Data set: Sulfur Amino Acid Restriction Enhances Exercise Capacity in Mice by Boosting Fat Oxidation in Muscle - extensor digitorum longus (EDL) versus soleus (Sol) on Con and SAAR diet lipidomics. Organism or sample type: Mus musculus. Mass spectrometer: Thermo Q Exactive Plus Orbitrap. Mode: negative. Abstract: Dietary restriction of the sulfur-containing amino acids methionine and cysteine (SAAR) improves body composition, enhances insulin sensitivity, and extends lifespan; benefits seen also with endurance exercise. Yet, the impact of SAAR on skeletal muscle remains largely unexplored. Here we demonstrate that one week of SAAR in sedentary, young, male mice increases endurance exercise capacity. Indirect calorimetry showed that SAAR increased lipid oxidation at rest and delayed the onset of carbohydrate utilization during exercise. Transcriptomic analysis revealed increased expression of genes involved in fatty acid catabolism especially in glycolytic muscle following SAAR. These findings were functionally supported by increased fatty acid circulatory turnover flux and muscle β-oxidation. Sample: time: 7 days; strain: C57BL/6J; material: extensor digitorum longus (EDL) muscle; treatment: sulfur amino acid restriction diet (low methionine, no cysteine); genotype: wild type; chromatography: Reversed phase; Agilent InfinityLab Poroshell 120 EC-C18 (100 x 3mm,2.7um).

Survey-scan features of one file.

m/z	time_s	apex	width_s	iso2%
345.207	442	8.1e5	10	-
249.150	443	6.9e6	10	1
353.201	443	2.2e6	21	-
357.265	443	8.8e5	13	-
331.192	445	2.2e6	24	-
338.242	445	1.2e6	17	-
397.227	445	1.0e6	22	-
413.291	445	8.4e5	21	-
311.169	446	1.2e7	31	4
421.227	446	1.1e7	22	4
319.228	446	3.4e6	11	-
253.218	448	9.7e5	15	-
401.187	449	3.1e6	10	5
299.223	449	1.4e6	14	-
433.141	450	1.3e6	10	-
339.254	450	1.1e6	15	-
383.281	453	2.8e6	13	-
275.165	453	2.6e6	10	-
267.197	453	1.4e6	11	-
231.139	453	8.2e5	10	-
355.286	455	1.7e6	20	-
283.228	456	2.3e6	18	-
371.200	456	1.2e6	10	29
325.185	457	1.9e7	14	5
271.228	457	4.0e6	34	-
353.270	457	1.0e6	24	-
315.254	459	1.2e6	15	-
315.197	460	4.4e6	20	-
388.156	462	3.0e6	11	4
301.181	462	1.6e6	10	-
279.233	462	1.5e6	11	-
295.228	463	1.7e6	15	-
233.155	466	7.5e7	8	1
313.181	467	6.2e7	10	2
247.170	467	7.8e6	8	1
277.181	467	6.4e6	10	2
395.184	467	2.2e6	10	-
474.022	467	1.7e6	10	91
369.301	467	9.4e5	11	-
297.244	468	2.0e7	10	2
275.165	468	5.9e6	15	-
411.312	468	8.1e5	22	-
345.207	470	1.0e7	10	3
385.296	470	9.1e5	14	-
327.197	471	2.2e6	11	-
305.212	471	9.3e5	42	-
255.233	473	3.3e6	15	-
249.150	473	1.6e6	10	-
339.200	474	8.2e6	24	4
626.347	474	1.3e6	15	-
327.254	475	4.1e6	11	3
521.363	477	1.6e7	8	4
269.212	477	1.0e7	53	1
367.286	477	3.1e6	11	-
273.135	477	1.3e6	11	-
311.260	478	4.3e6	10	2
578.347	478	2.8e6	13	7
524.278	481	1.6e6	15	-
317.212	482	6.5e6	13	3
341.270	482	1.7e6	11	-
281.249	485	2.6e6	11	-
425.328	485	1.4e6	14	-
484.364	485	9.0e5	10	-
397.333	490	9.9e5	10	-
327.197	491	1.7e6	11	-
636.350	491	9.0e5	17	-
554.347	492	2.0e7	10	6
480.310	492	1.0e6	10	-
685.396	494	1.5e6	10	-
257.155	495	1.4e7	10	2
299.259	495	5.9e6	32	2
331.192	495	4.2e6	10	2
221.155	495	3.0e6	10	-
325.275	495	1.3e6	14	-
309.244	495	8.3e5	11	-
315.254	497	2.2e6	18	-
250.145	498	1.1e7	10	1
452.279	499	9.8e5	10	-
307.228	501	9.9e5	11	-
473.283	502	4.5e6	13	5
580.363	504	2.7e6	11	7
223.029	504	1.2e6	10	-
329.176	505	3.6e6	10	2
337.275	505	1.0e6	13	-
249.150	506	2.3e6	11	-
345.207	509	9.1e5	10	-
339.291	511	1.3e7	10	3
297.244	513	1.5e7	49	2
369.301	515	2.7e6	10	3
321.244	515	1.4e6	11	-
409.333	518	1.4e6	13	-
353.306	522	2.2e6	10	2
213.186	523	2.3e6	14	-
319.228	525	7.7e6	11	3
271.171	525	5.9e6	10	2
383.317	525	8.6e5	11	-
269.213	528	5.8e6	11	1
377.234	528	1.2e6	10	-
504.266	533	1.3e6	10	8
582.378	542	1.2e7	10	7
271.228	542	2.1e6	11	-
685.397	542	1.3e6	10	10
315.197	542	8.9e5	11	-
480.310	550	1.5e6	10	5
213.186	555	2.0e6	11	-
297.186	557	9.6e6	11	3
381.338	560	7.4e6	11	3
411.348	562	1.5e6	14	4
775.621	562	9.1e5	11	17
928.556	566	1.0e6	27	-
285.186	567	3.5e6	10	-
255.176	567	1.7e6	10	-
451.379	567	1.3e6	11	-
367.189	567	1.0e6	10	-
317.212	567	9.6e5	21	-
655.422	569	4.6e6	10	11
718.417	569	1.4e6	10	12
691.399	570	2.2e6	10	31
955.630	570	9.0e5	8	31
607.377	570	8.6e5	8	-
299.202	572	3.4e8	11	2
311.202	572	2.0e7	10	-
621.393	572	1.3e7	8	9
381.205	572	1.2e7	11	3
241.217	572	3.8e6	13	-
599.411	572	3.4e6	8	10
357.160	572	1.8e6	8	27
633.392	572	1.5e6	8	-
395.189	572	1.4e6	11	14
384.179	572	1.4e6	8	-
943.583	572	1.0e6	8	29
528.182	572	8.1e5	10	-
395.353	574	2.1e6	10	-
425.364	574	1.0e6	11	-
487.328	576	1.2e6	20	-
635.408	577	4.6e6	8	9
613.427	577	1.7e6	8	-
313.217	580	2.4e8	20	3
649.424	580	8.9e6	7	10
627.442	580	4.4e6	7	12
371.176	580	1.3e6	18	30
409.205	580	1.2e6	20	14
398.195	580	9.5e5	20	-
395.220	581	8.5e6	20	4
643.495	581	8.2e5	10	-
297.244	584	9.5e6	11	2
227.202	586	4.3e7	10	1
309.205	586	1.1e6	8	-
313.046	586	8.5e5	10	-
313.400	588	1.0e6	8	-
313.039	590	1.7e6	8	-
637.424	591	2.8e6	13	10
615.443	591	8.7e5	14	16
325.217	593	2.0e6	24	-
603.442	597	9.2e5	11	-
301.217	600	1.1e8	22	2
739.657	600	1.8e7	10	12
742.632	600	1.8e7	10	12
715.613	600	1.5e7	10	37
383.220	600	4.3e6	22	3
299.259	600	3.0e6	11	-
839.619	600	2.7e6	12	-
981.860	600	1.7e6	10	22
625.424	600	1.5e6	14	-
301.384	602	9.6e5	24	-
813.597	604	9.1e5	14	-
759.626	605	5.6e7	14	15
762.600	605	4.6e7	14	14
735.582	605	3.7e7	14	38
859.587	605	6.3e6	15	22
745.610	605	1.4e6	15	15
841.627	605	9.2e5	17	20
253.217	609	7.3e6	14	-
453.395	616	1.0e6	11	6
241.217	618	1.6e7	11	1
423.385	618	5.5e6	11	4
327.233	625	4.7e6	11	2
279.233	628	9.2e6	11	2
381.229	633	9.9e6	10	5
441.250	633	7.2e6	10	5
417.206	633	2.9e6	10	40
437.400	633	9.0e5	13	-
685.470	636	2.1e6	11	17
395.244	636	1.2e6	15	-
449.255	636	1.1e6	10	-
790.632	639	1.1e6	13	16
267.233	640	1.3e6	18	-
787.657	640	1.1e6	20	16
303.233	643	9.0e7	15	2
283.264	643	5.4e6	15	2
629.456	643	1.0e6	11	13
329.249	643	9.0e5	10	-
385.236	644	4.8e6	15	3
848.566	646	1.3e6	22	-
417.322	646	1.2e6	11	-
559.473	647	3.1e6	8	10
581.455	647	1.7e6	8	12
613.542	649	8.7e5	10	-
256.370	650	1.2e6	10	-
511.473	651	1.5e7	10	8
955.845	651	6.9e6	13	24
416.075	651	4.5e6	10	92
615.459	651	2.1e6	11	10
419.239	651	1.9e6	13	-
421.227	651	1.9e6	18	6
265.148	651	1.6e6	13	-
420.068	651	1.4e6	10	5
935.875	651	1.3e6	13	20
293.176	651	1.2e6	21	-
255.233	653	8.9e8	11	1
337.236	653	2.0e7	11	2
533.455	653	5.2e6	11	7
945.573	656	1.5e6	8	-
896.566	660	2.6e6	18	21
297.280	661	3.6e6	15	-
267.233	663	1.4e6	11	-
341.270	664	1.1e6	11	-
363.252	668	8.5e5	11	-
281.249	670	2.8e7	11	2
317.249	670	2.7e6	28	2
400.322	674	1.5e6	10	-
305.249	677	9.1e5	13	-
465.432	680	3.6e6	13	5
358.312	680	1.1e6	11	-
269.249	687	4.9e7	11	2
351.252	687	1.4e6	11	-
345.280	702	8.2e5	17	-
295.264	709	1.0e6	11	-
491.224	712	2.2e6	13	44
455.248	714	1.5e7	11	10
325.311	716	4.1e6	17	3
283.117	716	2.9e6	6	-
739.519	716	1.0e6	7	-
402.301	718	8.1e5	10	-
565.244	719	1.4e6	11	42
448.099	719	1.2e6	15	-
529.266	721	6.8e6	11	13
963.908	721	1.6e6	12	29
458.145	721	8.5e5	12	-
447.106	721	8.4e5	15	-
685.396	721	8.2e5	7	-
283.264	722	1.4e9	12	2
567.536	722	7.6e7	8	9
365.267	722	2.3e7	15	3
311.169	722	1.1e7	8	6
325.184	722	1.0e7	8	4
983.876	722	9.1e6	12	26
339.200	722	6.9e6	8	-
265.148	722	6.8e6	10	-
297.153	722	5.9e6	8	8
671.521	722	3.4e6	14	-
945.574	722	1.6e6	10	24
461.144	722	1.3e6	14	47
383.190	722	1.3e6	11	-
389.269	722	9.5e5	10	-
977.774	722	8.5e5	12	-
589.518	723	1.0e7	12	8
421.227	723	6.0e6	10	-
444.106	723	4.5e6	15	97
497.079	723	2.3e6	7	60
447.271	723	1.8e6	17	-
895.771	723	1.6e6	11	21
309.174	723	1.4e6	8	-
223.029	723	9.3e5	10	-
753.524	723	8.9e5	14	-
283.411	725	2.8e6	7	-
459.143	725	8.5e5	15	-
654.302	726	3.5e6	11	7
822.529	730	9.7e5	17	15
369.301	732	1.1e6	11	-
698.606	732	1.1e6	11	13
339.327	733	3.0e6	20	3
695.632	733	1.2e6	13	13
745.503	733	1.1e6	11	12
311.296	734	5.7e6	11	2
736.515	734	2.1e6	11	10
309.280	734	1.6e6	13	-
715.600	739	6.3e6	13	-
718.575	739	5.8e6	11	13
691.556	739	4.6e6	10	31
373.313	739	2.3e6	13	3
537.489	739	8.6e5	11	8
786.530	742	1.3e6	20	17
507.478	743	3.2e6	11	7
654.303	743	3.0e6	11	5
386.343	746	3.8e6	10	4
820.514	746	1.1e6	11	-
762.530	751	7.6e6	14	12
860.546	756	1.3e6	14	-
777.577	756	8.1e5	17	-
297.280	757	1.4e7	11	2
672.293	758	2.2e6	10	5
915.599	758	2.2e6	10	21
951.577	758	8.5e5	10	52
744.590	761	1.5e6	15	-
717.572	763	9.1e5	17	-
747.519	764	5.9e6	11	11
741.616	764	1.9e6	20	-
786.530	764	1.3e6	15	-
861.549	765	8.4e5	27	-
909.550	770	6.4e6	14	-
457.369	770	1.3e6	11	-
836.545	771	3.1e7	13	-
762.601	771	1.4e7	94	-
885.550	771	1.2e7	14	26
918.547	771	1.1e6	13	-
788.545	774	1.2e7	20	13
812.545	774	5.6e6	13	-
859.588	774	2.5e6	43	23
839.619	774	9.3e5	43	-
742.633	778	3.1e6	78	-
459.327	778	1.8e6	17	6
834.529	779	1.3e7	17	-
911.561	781	1.5e6	24	17
776.545	781	1.4e6	15	11
761.582	782	1.5e7	15	-
734.310	782	2.4e6	10	6
944.563	785	1.3e6	14	18
625.427	785	8.8e5	11	-
862.561	786	4.5e7	14	-
723.663	786	2.3e7	10	12
726.637	786	1.1e7	10	12
699.618	786	9.9e6	10	35
367.358	786	4.1e6	14	5
818.534	786	1.9e6	10	20
709.647	786	1.0e6	10	12
838.561	788	1.1e7	24	-
784.492	788	4.6e6	14	13
734.477	788	3.5e6	11	-
823.624	788	2.1e6	17	-
826.538	788	1.2e6	8	14
832.550	788	1.2e6	11	-
672.293	789	8.6e6	10	5
975.944	789	8.7e5	8	24
311.296	790	9.3e7	10	2
393.299	790	1.5e6	10	-
623.598	790	1.0e6	8	-
746.606	792	3.3e7	14	13
995.912	792	4.0e6	8	25
743.631	793	7.3e7	15	14
764.545	793	3.8e7	12	12
719.587	793	2.7e7	14	36
843.592	793	6.2e6	15	23
729.616	793	2.0e6	17	13
797.603	793	1.4e6	19	-
846.548	793	1.2e6	11	-
848.545	795	1.5e6	14	-
814.561	796	1.7e7	19	13
936.576	797	1.4e6	11	-
579.536	797	1.1e6	12	-
760.493	800	1.9e7	11	12
850.560	800	6.2e6	12	19
802.561	800	1.9e6	14	14
912.575	802	1.7e6	11	-
787.595	802	1.4e6	15	13
337.311	802	1.2e6	11	-
970.578	802	9.1e5	13	20
549.525	803	4.4e6	11	8
381.374	803	3.2e6	14	4
826.560	803	1.3e6	11	-
736.494	803	1.1e6	21	11
888.576	804	3.4e7	11	17
840.576	807	8.5e6	14	16
790.561	810	8.2e7	14	13
872.563	811	2.3e6	14	-
682.334	811	1.6e6	14	6
766.516	811	1.4e6	14	30
717.611	811	1.3e6	60	-
834.506	813	3.5e6	10	-
876.576	813	2.9e6	13	16
938.591	813	1.4e6	11	22
775.597	814	1.1e6	13	15
700.325	815	3.4e7	10	5
852.576	815	1.3e6	11	15
810.508	817	2.4e6	14	-
891.594	817	1.4e6	8	11
868.511	817	1.4e6	7	14
686.310	817	9.7e5	10	32
786.508	818	4.8e7	14	14
778.562	818	2.5e6	10	11
690.284	820	1.0e7	10	5
666.239	820	9.2e5	10	37
946.579	822	1.9e6	18	-
841.536	822	9.3e5	7	-
672.273	824	2.4e6	11	7
325.311	824	2.4e6	14	-
282.280	824	1.8e6	10	-
577.447	824	1.0e6	10	-
738.508	825	2.6e6	14	11
864.576	827	2.2e8	15	-
688.493	827	2.3e6	11	12
850.562	827	1.6e6	15	-
816.577	828	5.0e7	15	14
836.525	828	4.1e7	10	16
774.508	828	4.0e6	10	13
725.641	828	8.6e5	12	-
745.610	829	3.6e6	12	-
729.616	829	2.4e6	12	13
840.577	831	5.1e7	14	-
662.328	831	1.3e6	12	-
